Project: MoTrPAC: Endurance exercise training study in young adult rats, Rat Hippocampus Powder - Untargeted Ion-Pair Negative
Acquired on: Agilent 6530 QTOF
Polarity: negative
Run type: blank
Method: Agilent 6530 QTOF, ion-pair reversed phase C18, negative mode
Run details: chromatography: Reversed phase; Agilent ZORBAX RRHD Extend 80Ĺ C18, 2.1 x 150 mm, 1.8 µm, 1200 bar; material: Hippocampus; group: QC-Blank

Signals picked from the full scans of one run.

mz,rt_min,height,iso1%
741.809,9.37,1.3e3,-
124.984,9.39,1.2e3,-
996.739,9.42,7.6e2,-
217.003,9.45,1.1e3,-
826.780,9.45,7.2e2,-
465.985,9.49,9.4e2,-
401.898,9.50,1.4e3,-
513.991,9.50,9.1e2,-
571.854,9.55,1.3e3,-
100.934,9.55,7.1e2,-
346.296,9.57,7.6e2,-
112.986,9.58,9.3e2,-
472.002,9.62,6.9e2,-
736.360,9.63,8.2e2,-
911.762,9.67,1.2e3,-
733.389,9.67,9.5e2,-
826.787,9.70,8.8e2,-
401.900,9.70,8.0e2,-
231.944,9.72,1.0e3,-
141.016,9.72,7.5e2,-
375.226,9.77,1.0e3,-
369.277,9.78,1.9e3,-
119.036,9.78,1.5e3,-
132.924,9.78,9.7e2,-
243.899,9.78,9.1e2,-
96.960,9.82,1.7e3,-
777.414,9.82,8.4e2,-
780.387,9.87,8.4e2,-
737.417,9.90,9.2e2,-
426.025,9.93,8.6e2,-
141.017,9.93,6.5e2,-
982.018,9.97,9.2e2,-
824.413,9.98,6.6e2,-
859.581,10.03,8.0e2,-
326.192,10.03,6.9e2,-
513.991,10.08,7.7e2,-
115.921,10.10,8.4e2,-
132.923,10.10,7.8e2,-
387.027,10.17,1.4e3,-
1062.553,10.18,7.1e2,-
787.592,10.20,8.5e2,-
422.995,10.22,7.6e2,-
472.004,10.23,1.4e3,-
551.032,10.23,7.5e2,-
554.006,10.23,7.2e2,-
469.028,10.25,1.3e3,-
217.003,10.25,7.9e2,-
381.010,10.27,7.0e2,-
143.991,10.32,1.0e3,-
790.569,10.32,6.7e2,-
859.549,10.33,1.9e3,54
856.570,10.33,1.7e3,-
861.560,10.33,1.2e3,56
443.252,10.33,8.6e2,-
352.246,10.33,7.1e2,-
243.899,10.35,7.1e2,-
116.929,10.37,7.6e2,-
880.570,10.38,9.8e2,-
857.573,10.38,8.8e2,-
1166.697,10.38,7.3e2,-
124.984,10.40,1.1e3,-
858.584,10.40,1.1e3,-
883.545,10.40,8.7e2,-
511.017,10.40,7.0e2,-
595.993,10.43,6.8e2,-
585.128,10.50,1.2e3,-
527.226,10.50,9.0e2,-
882.584,10.50,7.3e2,-
527.045,10.52,2.0e3,-
447.066,10.52,8.4e2,-
231.944,10.53,1.9e3,-
959.265,10.53,1.8e3,52
1163.381,10.53,1.7e3,108
1138.145,10.53,1.7e3,68
503.126,10.53,1.5e3,-
820.218,10.53,1.3e3,-
530.039,10.53,1.2e3,-
1059.395,10.53,1.1e3,-
1132.129,10.53,1.1e3,-
1041.268,10.53,9.2e2,-
1044.237,10.53,7.4e2,-
534.095,10.53,6.9e2,-
965.217,10.55,1.6e3,-
962.238,10.55,1.3e3,-
1109.931,10.55,1.2e3,-
817.243,10.55,1.0e3,50
1047.146,10.55,1.0e3,-
848.981,10.55,9.4e2,-
877.192,10.55,9.0e2,-
1047.210,10.55,8.6e2,-
667.131,10.55,8.0e2,-
902.221,10.55,7.1e2,69
1018.933,10.55,6.7e2,-
682.070,10.57,1.6e3,-
676.119,10.57,1.5e3,44
679.095,10.57,1.2e3,-
597.092,10.57,1.2e3,-
761.096,10.57,9.1e2,-
758.125,10.57,8.9e2,-
622.048,10.57,8.5e2,-
764.071,10.57,8.4e2,-
749.133,10.57,8.1e2,-
619.076,10.57,6.8e2,-
1024.952,10.58,1.3e3,-
410.144,10.58,1.2e3,-
429.149,10.58,1.0e3,-
1194.905,10.58,9.1e2,-
767.047,10.58,8.5e2,-
695.127,10.58,8.1e2,-
933.959,10.58,7.4e2,-
970.203,10.60,1.0e3,-
687.059,10.60,8.9e2,-
852.025,10.60,7.0e2,-
347.148,10.62,1.3e3,-
517.101,10.62,1.1e3,-
650.814,10.62,8.8e2,-
595.122,10.62,7.3e2,-
395.882,10.63,7.0e2,-
820.768,10.63,6.9e2,-
225.926,10.65,1.1e3,-
1160.680,10.65,6.6e2,-
486.876,10.67,1.8e3,-
1038.019,10.67,1.3e3,-
990.724,10.67,6.6e2,-
1166.697,10.70,1.5e3,-
521.008,10.78,1.2e3,-
225.926,10.88,7.7e2,-
143.991,11.13,6.8e2,-
130.993,11.21,1.6e3,-
162.982,11.21,1.0e3,-
131.945,11.23,2.0e3,-
443.182,11.23,1.8e3,-
241.011,11.23,1.6e3,-
395.150,11.25,1.4e3,38
379.297,11.25,9.7e2,-
209.004,11.26,9.1e2,-
116.928,11.28,2.0e3,-
377.191,11.28,1.7e3,35
982.016,11.30,7.2e2,-
186.982,11.30,6.6e2,-
92.996,11.31,8.0e2,-
161.914,11.33,1.5e3,-
486.876,11.36,1.6e3,-
225.926,11.36,8.5e2,-
1165.923,11.36,6.6e2,-
1038.018,11.38,1.6e3,-
990.721,11.38,7.9e2,-
919.019,11.38,7.4e2,-
1122.995,11.40,1.2e3,-
953.040,11.40,1.1e3,-
1160.675,11.40,8.8e2,-
766.108,11.41,1.4e3,29
259.002,11.41,1.1e3,-
868.064,11.41,1.1e3,-
128.950,11.41,8.2e2,-
1052.035,11.48,9.3e2,-
882.080,11.50,1.3e3,-
399.324,11.51,1.9e3,-
1137.012,11.51,9.7e2,-
797.103,11.53,1.3e3,-
712.125,11.53,8.6e2,-
369.239,11.53,8.5e2,-
339.302,11.55,1.2e3,-
967.057,11.55,1.1e3,-
369.243,11.55,8.5e2,-
400.325,11.55,8.5e2,-
402.298,11.56,1.9e3,27
225.926,11.56,7.9e2,-
231.944,11.58,1.8e3,-
373.218,11.60,8.8e2,-
491.200,11.61,1.1e3,-
241.010,11.61,7.0e2,-
143.992,11.65,7.2e2,-
343.260,11.65,7.0e2,-
1051.944,11.80,7.2e2,-
259.000,11.81,1.4e3,-
357.311,11.83,1.5e3,-
485.334,11.88,1.8e3,-
509.188,11.90,1.0e3,-
180.989,11.91,1.1e3,-
808.598,11.93,1.2e3,59
291.008,11.93,7.9e2,-
343.261,11.96,1.0e3,-
305.024,11.96,7.7e2,-
192.988,12.01,8.0e2,-
276.993,12.03,1.0e3,-
556.980,12.08,9.3e2,-
357.313,12.13,1.3e3,-
730.621,12.15,1.1e3,-
340.305,12.15,8.3e2,-
99.926,12.15,7.7e2,-
141.017,12.20,1.0e3,-
675.022,12.20,9.5e2,-
513.991,12.20,9.0e2,-
119.035,12.20,8.8e2,-
346.296,12.20,7.9e2,-
554.007,12.21,1.3e3,-
633.036,12.21,1.2e3,-
276.992,12.21,1.2e3,-
595.999,12.21,1.2e3,-
390.001,12.21,9.9e2,-
133.925,12.21,9.0e2,-
715.036,12.21,8.2e2,-
395.147,12.21,6.6e2,-
469.029,12.23,1.7e3,-
387.026,12.23,1.5e3,-
709.020,12.23,1.0e3,-
677.997,12.23,9.3e2,-
674.955,12.25,1.2e3,-
389.240,12.25,1.1e3,-
516.965,12.25,7.3e2,-
474.976,12.25,7.2e2,-
636.010,12.25,7.0e2,-
627.018,12.26,1.9e3,-
505.001,12.26,1.9e3,-
629.993,12.26,1.3e3,-
218.988,12.26,1.1e3,-
550.963,12.26,9.8e2,-
711.994,12.26,8.7e2,-
753.985,12.26,8.3e2,-
383.294,12.26,8.2e2,-
383.982,12.26,6.9e2,-
465.987,12.28,1.9e3,-
422.997,12.28,1.7e3,-
587.003,12.28,1.6e3,-
538.998,12.28,1.6e3,-
671.980,12.28,1.3e3,-
219.978,12.28,9.5e2,-
367.333,12.28,9.4e2,-
468.960,12.28,8.7e2,-
717.945,12.28,8.4e2,-
711.999,12.28,8.0e2,-
301.981,12.28,7.7e2,-
787.980,12.28,7.1e2,-
456.995,12.30,1.8e3,-
430.328,12.30,1.7e3,-
623.977,12.30,1.3e3,-
427.354,12.30,1.2e3,-
299.006,12.30,1.1e3,-
374.991,12.30,1.0e3,-
541.196,12.30,9.5e2,-
744.995,12.30,8.5e2,-
621.003,12.31,1.8e3,-
507.975,12.31,1.6e3,-
580.989,12.31,1.6e3,27
262.977,12.31,1.0e3,-
632.969,12.31,9.6e2,-
832.945,12.31,8.4e2,-
785.007,12.31,7.9e2,-
510.950,12.31,7.7e2,-
641.958,12.31,7.7e2,-
541.972,12.33,1.4e3,-
583.963,12.33,1.1e3,-
638.977,12.33,1.1e3,-
747.965,12.33,8.9e2,-
498.982,12.33,8.6e2,-
705.978,12.33,7.6e2,-
868.984,12.33,6.6e2,-
217.003,12.35,1.3e3,-
731.624,12.35,9.9e2,-
704.976,12.35,9.7e2,-
644.794,12.35,9.0e2,-
665.963,12.35,9.0e2,-
592.954,12.35,8.4e2,-
714.969,12.35,7.6e2,-
381.010,12.36,1.7e3,-
243.900,12.36,1.6e3,-
310.905,12.36,1.3e3,-
703.004,12.36,1.2e3,-
669.006,12.36,1.1e3,-
408.056,12.36,1.1e3,-
501.958,12.36,9.4e2,-
826.990,12.36,7.3e2,-
470.260,12.36,6.7e2,-
662.992,12.38,1.6e3,-
628.989,12.38,6.9e2,-
480.859,12.40,1.2e3,-
668.938,12.40,6.5e2,-
556.975,12.41,8.7e2,-
469.029,12.43,1.0e3,-
667.625,12.43,8.2e2,-
562.997,12.43,7.3e2,-
505.007,12.45,1.5e3,-
395.883,12.45,1.4e3,-
990.724,12.45,1.1e3,-
833.132,12.45,9.4e2,-
1009.103,12.45,8.8e2,-
713.970,12.45,7.6e2,-
1173.039,12.45,6.9e2,-
567.040,12.45,6.6e2,-
924.126,12.46,8.5e2,-
383.985,12.46,8.1e2,-
564.995,12.46,6.5e2,-
480.983,12.48,8.8e2,-
425.973,12.48,8.7e2,-
565.837,12.50,9.6e2,-
553.041,12.50,8.1e2,-
565.969,12.51,9.5e2,-
549.006,12.51,6.5e2,-
735.792,12.53,1.4e3,-
650.815,12.53,1.3e3,-
609.028,12.53,7.8e2,-
559.188,12.53,7.7e2,-
505.000,12.55,1.4e3,49
1160.679,12.55,1.0e3,-
550.961,12.55,6.6e2,-
294.983,12.56,1.0e3,-
533.031,12.58,8.6e2,-
243.899,12.58,7.1e2,-
820.769,12.60,1.1e3,-
905.747,12.61,1.2e3,-
480.985,12.61,9.3e2,-
649.049,12.61,6.5e2,-
1075.702,12.63,1.1e3,-
511.026,12.63,9.7e2,-
611.037,12.65,7.3e2,-
484.375,12.66,1.2e3,-
673.031,12.66,7.3e2,-
636.018,12.66,6.6e2,-
741.031,12.68,9.8e2,-
705.033,12.68,8.6e2,-
591.047,12.68,7.6e2,-
781.048,12.68,7.6e2,-
691.034,12.68,7.5e2,-
763.024,12.68,6.9e2,-
395.148,12.69,1.3e3,-
470.264,12.69,7.2e2,-
605.039,12.69,7.1e2,-
669.021,12.71,8.0e2,-
777.050,12.71,6.8e2,-
587.023,12.73,1.1e3,-
671.039,12.73,1.0e3,-
757.021,12.73,9.5e2,-
687.060,12.73,9.3e2,-
343.258,12.73,6.8e2,-
629.994,12.73,6.8e2,-
636.008,12.73,6.5e2,-
593.021,12.74,1.3e3,-
402.297,12.74,1.0e3,-
709.041,12.74,9.5e2,-
607.025,12.74,8.7e2,-
771.061,12.74,7.8e2,-
675.019,12.76,1.2e3,-
753.031,12.76,9.8e2,-
609.022,12.76,9.6e2,-
641.039,12.76,8.3e2,-
515.014,12.76,8.0e2,-
529.040,12.76,7.7e2,-
605.050,12.76,7.4e2,-
911.006,12.78,1.0e3,-
625.017,12.78,8.6e2,-
693.037,12.78,8.3e2,-
717.023,12.78,8.1e2,-
381.009,12.78,7.2e2,-
725.035,12.79,1.2e3,-
474.236,12.79,1.1e3,-
511.018,12.81,1.3e3,-
339.301,12.81,1.1e3,-
639.026,12.81,1.0e3,-
701.025,12.81,1.0e3,-
597.020,12.81,7.7e2,-
591.037,12.83,1.2e3,-
651.041,12.83,1.1e3,-
533.035,12.83,1.0e3,-
537.020,12.83,7.9e2,-
648.013,12.83,7.0e2,-
767.072,12.83,6.8e2,-
718.017,12.83,6.8e2,-
623.035,12.84,1.0e3,-
431.288,12.84,1.0e3,-
505.014,12.84,1.0e3,-
689.020,12.84,9.1e2,-
601.045,12.84,8.8e2,-
579.030,12.84,8.8e2,-
795.042,12.84,8.6e2,-
721.033,12.84,8.4e2,-
429.012,12.84,7.8e2,-
669.030,12.86,1.4e3,-
689.039,12.86,1.2e3,-
577.030,12.86,1.2e3,-
513.993,12.86,1.1e3,-
636.018,12.86,1.0e3,-
739.040,12.86,9.4e2,-
1040.040,12.86,9.3e2,-
696.061,12.86,6.8e2,-
679.032,12.88,1.5e3,-
691.039,12.88,1.5e3,-
425.339,12.88,1.4e3,-
631.031,12.88,1.1e3,-
567.026,12.88,1.0e3,-
615.022,12.88,9.6e2,-
571.029,12.88,9.5e2,-
595.997,12.88,8.6e2,-
811.038,12.88,7.4e2,-
660.046,12.88,7.3e2,-
621.039,12.89,1.2e3,-
763.038,12.89,1.2e3,-
611.029,12.89,9.9e2,-
745.031,12.89,9.9e2,-
799.043,12.89,9.0e2,-
